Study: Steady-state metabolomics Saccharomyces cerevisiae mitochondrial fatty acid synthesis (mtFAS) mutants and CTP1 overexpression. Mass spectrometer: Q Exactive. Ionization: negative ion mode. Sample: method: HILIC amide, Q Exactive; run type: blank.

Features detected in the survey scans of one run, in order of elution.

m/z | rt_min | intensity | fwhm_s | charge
323.137 | 1.22 | 1.4e6 | 3 | -
256.120 | 1.22 | 1.4e6 | 2 | -
145.041 | 1.22 | 1.3e6 | 3 | -
234.078 | 1.22 | 1.3e6 | 6 | -
320.127 | 1.22 | 1.3e6 | 2 | -
243.089 | 1.22 | 1.3e6 | 3 | -
358.153 | 1.22 | 1.3e6 | 4 | -
289.095 | 1.22 | 1.3e6 | 3 | -
295.131 | 1.22 | 1.2e6 | 8 | -
213.097 | 1.22 | 1.2e6 | 6 | -
174.087 | 1.22 | 1.2e6 | 8 | -
184.052 | 1.22 | 1.2e6 | 12 | -
107.062 | 1.22 | 1.2e6 | 11 | -
275.105 | 1.22 | 1.2e6 | 7 | -
236.069 | 1.22 | 1.1e6 | 7 | -
270.100 | 1.22 | 1.1e6 | 3 | -
306.147 | 1.22 | 1.1e6 | 2 | -
212.069 | 1.22 | 1.1e6 | 2 | -
267.136 | 1.22 | 1.0e6 | 7 | -
347.137 | 1.22 | 1.0e6 | 3 | -
182.072 | 1.22 | 9.9e5 | 4 | -
329.127 | 1.22 | 8.9e5 | 2 | -
135.057 | 1.23 | 4.3e6 | 43 | -
172.052 | 1.23 | 4.2e6 | 14 | -
181.052 | 1.23 | 4.1e6 | 14 | -
203.094 | 1.23 | 4.1e6 | 16 | -
195.068 | 1.23 | 4.0e6 | 12 | -
226.074 | 1.23 | 4.0e6 | 20 | -
170.073 | 1.23 | 3.8e6 | 10 | -
176.083 | 1.23 | 3.8e6 | 24 | -
191.094 | 1.23 | 3.7e6 | 19 | -
267.100 | 1.23 | 3.7e6 | 4 | -
230.105 | 1.23 | 3.6e6 | 14 | -
249.089 | 1.23 | 3.4e6 | 4 | -
214.110 | 1.23 | 3.2e6 | 14 | -
133.060 | 1.23 | 3.1e6 | 44 | -
164.083 | 1.23 | 3.1e6 | 41 | -
253.084 | 1.23 | 3.0e6 | 4 | -
240.100 | 1.23 | 2.7e6 | 12 | -
291.111 | 1.23 | 2.6e6 | 2 | -
293.127 | 1.23 | 2.6e6 | 2 | -
294.111 | 1.23 | 2.5e6 | 2 | -
262.084 | 1.23 | 2.3e6 | 2 | -
244.084 | 1.23 | 2.1e6 | 2 | -
188.083 | 1.23 | 2.1e6 | 16 | -
122.073 | 1.23 | 2.0e6 | 15 | -
303.111 | 1.23 | 1.9e6 | 3 | -
307.142 | 1.23 | 1.9e6 | 4 | -
277.095 | 1.23 | 1.8e6 | 2 | -
224.058 | 1.23 | 1.8e6 | 3 | -
321.121 | 1.23 | 1.7e6 | 3 | -
211.063 | 1.23 | 1.6e6 | 12 | -
227.094 | 1.23 | 1.6e6 | 9 | -
226.093 | 1.23 | 1.6e6 | 6 | -
103.031 | 1.23 | 1.6e6 | 24 | -
244.120 | 1.23 | 1.5e6 | 9 | -
242.116 | 1.23 | 1.5e6 | 2 | -
217.109 | 1.23 | 1.4e6 | 4 | -
252.089 | 1.23 | 1.4e6 | 8 | -
221.058 | 1.23 | 1.4e6 | 11 | -
271.131 | 1.23 | 1.3e6 | 3 | -
207.089 | 1.23 | 1.3e6 | 7 | -
258.099 | 1.23 | 1.3e6 | 2 | -
225.078 | 1.23 | 1.3e6 | 3 | -
229.109 | 1.23 | 1.2e6 | 6 | -
202.062 | 1.23 | 1.2e6 | 5 | -
281.127 | 1.23 | 1.2e6 | 3 | -
149.072 | 1.23 | 1.2e6 | 9 | -
346.153 | 1.23 | 1.2e6 | 3 | -
333.121 | 1.23 | 1.2e6 | 3 | -
92.029 | 1.23 | 1.2e6 | 10 | -
265.095 | 1.23 | 1.2e6 | 10 | -
322.142 | 1.23 | 1.1e6 | 6 | -
330.122 | 1.23 | 1.1e6 | 4 | -
221.104 | 1.23 | 1.0e6 | 3 | -
319.106 | 1.23 | 1.0e6 | 5 | -
298.142 | 1.23 | 9.8e5 | 9 | -
212.077 | 1.23 | 9.8e5 | 16 | -
324.121 | 1.23 | 9.6e5 | 1 | -
203.069 | 1.23 | 9.5e5 | 9 | -
266.105 | 1.23 | 9.2e5 | 10 | -
315.111 | 1.23 | 8.7e5 | 2 | -
260.115 | 1.23 | 8.6e5 | 4 | -
213.078 | 1.23 | 3.4e6 | 4 | -
158.056 | 1.23 | 3.2e6 | 18 | -
176.047 | 1.23 | 2.6e6 | 18 | -
94.041 | 1.23 | 2.3e6 | 29 | -
134.056 | 1.23 | 1.4e6 | 15 | -
137.072 | 1.23 | 1.4e6 | 7 | -
259.095 | 1.23 | 1.1e6 | 14 | -
239.069 | 1.24 | 2.3e6 | 3 | -
154.041 | 1.24 | 2.2e6 | 5 | -
149.083 | 1.24 | 2.2e6 | 14 | -
167.036 | 1.24 | 2.0e6 | 5 | -
209.058 | 1.24 | 1.9e6 | 4 | -
247.074 | 1.24 | 1.2e6 | 2 | -
154.062 | 1.24 | 1.1e6 | 16 | -
234.100 | 1.24 | 9.4e5 | 6 | -
81.046 | 1.24 | 4.1e6 | 6 | -
110.073 | 1.24 | 2.6e6 | 26 | -
123.068 | 1.24 | 2.1e6 | 11 | -
139.052 | 1.24 | 1.7e6 | 20 | -
180.078 | 1.24 | 1.6e6 | 14 | -
157.060 | 1.24 | 1.3e6 | 3 | -
206.047 | 1.24 | 1.0e6 | 5 | -
272.115 | 1.26 | 1.0e6 | 3 | -
96.060 | 1.26 | 9.7e5 | 2 | -
214.093 | 1.27 | 1.5e6 | 7 | -
106.005 | 1.28 | 1.3e6 | 11 | -
185.071 | 1.28 | 1.9e6 | 12 | -
79.030 | 1.29 | 3.1e6 | 69 | -
102.010 | 1.29 | 2.2e6 | 5 | -
107.013 | 1.29 | 1.4e6 | 4 | -
101.000 | 1.29 | 1.4e6 | 3 | -
117.029 | 1.29 | 1.2e6 | 13 | -
131.013 | 1.29 | 1.0e6 | 6 | -
121.005 | 1.29 | 9.1e5 | 6 | -
147.044 | 1.29 | 8.8e5 | 11 | -
94.030 | 1.29 | 1.7e6 | 47 | -
108.046 | 1.29 | 9.8e5 | 32 | -
160.076 | 1.29 | 9.1e5 | 5 | -
136.056 | 1.30 | 1.1e6 | 12 | -
154.029 | 1.31 | 9.2e5 | 3 | -
161.055 | 1.31 | 8.7e5 | 15 | -
131.041 | 1.31 | 3.1e6 | 16 | -
106.036 | 1.31 | 1.0e6 | 6 | -
113.036 | 1.31 | 8.7e5 | 2 | -
106.046 | 1.31 | 1.6e6 | 6 | -
185.066 | 1.32 | 1.4e6 | 12 | -
331.142 | 1.32 | 1.0e6 | 6 | -
90.013 | 1.33 | 1.8e6 | 7 | -
108.034 | 1.33 | 9.1e5 | 6 | -
283.131 | 1.34 | 1.6e6 | 2 | -
289.095 | 1.34 | 1.1e6 | 4 | -
128.026 | 1.34 | 1.2e6 | 15 | -
362.148 | 1.34 | 9.3e5 | 3 | -
137.055 | 1.34 | 8.9e5 | 10 | -
160.063 | 1.34 | 4.2e6 | 40 | -
243.100 | 1.34 | 4.1e6 | 13 | -
242.105 | 1.34 | 3.6e6 | 2 | -
131.045 | 1.34 | 3.5e6 | 18 | -
305.127 | 1.34 | 3.3e6 | 2 | -
226.110 | 1.34 | 3.3e6 | 6 | -
279.111 | 1.34 | 3.0e6 | 2 | -
218.105 | 1.34 | 3.0e6 | 12 | -
257.116 | 1.34 | 3.0e6 | 2 | -
215.094 | 1.34 | 2.9e6 | 5 | -
250.084 | 1.34 | 2.9e6 | 3 | -
280.131 | 1.34 | 2.9e6 | 2 | -
290.116 | 1.34 | 2.9e6 | 1 | -
276.100 | 1.34 | 2.8e6 | 2 | -
208.063 | 1.34 | 2.8e6 | 11 | -
131.062 | 1.34 | 2.8e6 | 32 | -
293.127 | 1.34 | 2.7e6 | 2 | -
263.105 | 1.34 | 2.6e6 | 2 | -
129.046 | 1.34 | 2.6e6 | 12 | -
292.132 | 1.34 | 2.6e6 | 2 | -
268.095 | 1.34 | 2.6e6 | 4 | -
296.126 | 1.34 | 2.5e6 | 2 | -
254.116 | 1.34 | 2.5e6 | 4 | -
227.069 | 1.34 | 2.4e6 | 4 | -
160.071 | 1.34 | 2.3e6 | 25 | -
202.110 | 1.34 | 2.2e6 | 4 | -
268.131 | 1.34 | 2.2e6 | 3 | -
230.068 | 1.34 | 2.1e6 | 10 | -
319.142 | 1.34 | 2.1e6 | 1 | -
186.067 | 1.34 | 2.1e6 | 15 | -
265.084 | 1.34 | 2.1e6 | 3 | -
270.111 | 1.34 | 2.0e6 | 3 | -
228.101 | 1.34 | 2.0e6 | 2 | -
145.060 | 1.34 | 1.9e6 | 3 | -
332.138 | 1.34 | 1.9e6 | 2 | -
93.046 | 1.34 | 1.8e6 | 44 | -
209.083 | 1.34 | 1.8e6 | 8 | -
267.111 | 1.34 | 1.7e6 | 2 | -
190.110 | 1.34 | 1.6e6 | 3 | -
306.111 | 1.34 | 1.6e6 | 2 | -
315.111 | 1.34 | 1.6e6 | 2 | -
215.058 | 1.34 | 1.6e6 | 17 | -
197.047 | 1.34 | 1.5e6 | 11 | -
335.137 | 1.34 | 1.5e6 | 3 | -
265.095 | 1.34 | 1.5e6 | 1 | -
229.073 | 1.34 | 1.5e6 | 7 | -
245.115 | 1.34 | 1.4e6 | 5 | -
358.153 | 1.34 | 1.4e6 | 2 | -
349.153 | 1.34 | 1.4e6 | 2 | -
256.084 | 1.34 | 1.4e6 | 5 | -
277.121 | 1.34 | 1.3e6 | 2 | -
232.120 | 1.34 | 1.3e6 | 3 | -
294.147 | 1.34 | 1.3e6 | 3 | -
304.131 | 1.34 | 1.3e6 | 2 | -
322.142 | 1.34 | 1.3e6 | 3 | -
295.142 | 1.34 | 1.3e6 | 4 | -
168.057 | 1.34 | 1.3e6 | 4 | -
192.078 | 1.34 | 1.3e6 | 9 | -
152.083 | 1.34 | 1.2e6 | 15 | -
295.131 | 1.34 | 1.2e6 | 2 | -
273.110 | 1.34 | 1.2e6 | 5 | -
211.082 | 1.34 | 1.2e6 | 13 | -
306.122 | 1.34 | 1.2e6 | 2 | -
